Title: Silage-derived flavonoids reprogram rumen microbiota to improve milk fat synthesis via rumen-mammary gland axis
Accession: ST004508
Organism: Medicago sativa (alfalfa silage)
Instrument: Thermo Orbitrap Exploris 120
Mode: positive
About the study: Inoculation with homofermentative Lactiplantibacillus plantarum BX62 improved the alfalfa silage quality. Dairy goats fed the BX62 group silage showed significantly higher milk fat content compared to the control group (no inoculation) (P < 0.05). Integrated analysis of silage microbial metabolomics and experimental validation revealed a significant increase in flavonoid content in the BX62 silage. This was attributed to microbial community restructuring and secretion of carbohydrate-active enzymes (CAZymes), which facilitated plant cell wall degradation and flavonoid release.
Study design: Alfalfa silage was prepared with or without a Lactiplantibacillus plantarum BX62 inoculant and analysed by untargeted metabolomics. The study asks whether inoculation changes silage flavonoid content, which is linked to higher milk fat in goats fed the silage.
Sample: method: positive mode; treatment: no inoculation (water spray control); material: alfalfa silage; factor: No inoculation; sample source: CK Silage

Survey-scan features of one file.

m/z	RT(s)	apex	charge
317.0998	172	1.6e6	-
431.1699	172	1.4e6	-
299.1123	172	1.3e6	-
471.1627	172	1.2e6	-
81.0697	172	2.8e6	-
475.1575	172	2.2e6	1
193.1221	172	1.9e6	-
172.1330	172	1.7e6	-
229.1432	172	1.5e6	-
711.2874	172	1.3e6	-
503.1905	172	1.3e6	-
471.1258	172	1.3e6	-
185.0806	173	3.5e6	-
269.1359	173	3.3e6	-
393.2039	173	2.9e6	2
223.1327	173	2.4e6	-
210.1098	173	2.1e6	-
170.1173	173	1.3e6	-
785.4016	173	3.4e6	1
141.0908	173	3.2e6	-
263.1252	173	2.9e6	-
316.1289	173	2.7e6	-
311.1828	173	2.5e6	-
443.1312	173	1.3e6	-
510.1992	173	1.9e6	1
374.1716	173	1.4e6	-
586.2495	173	1.2e6	-
801.3963	174	9.4e6	1
137.0595	174	9.3e6	1
401.2016	174	7.1e6	2
591.2050	174	5.9e6	1
292.0265	174	4.2e6	-
409.1106	174	2.7e6	1
276.0542	174	1.5e6	-
333.0530	174	1.5e6	-
359.1489	174	8.3e6	1
191.1428	174	3.0e6	-
311.1279	174	3.0e6	1
415.1143	174	2.9e6	1
319.1175	174	2.5e6	-
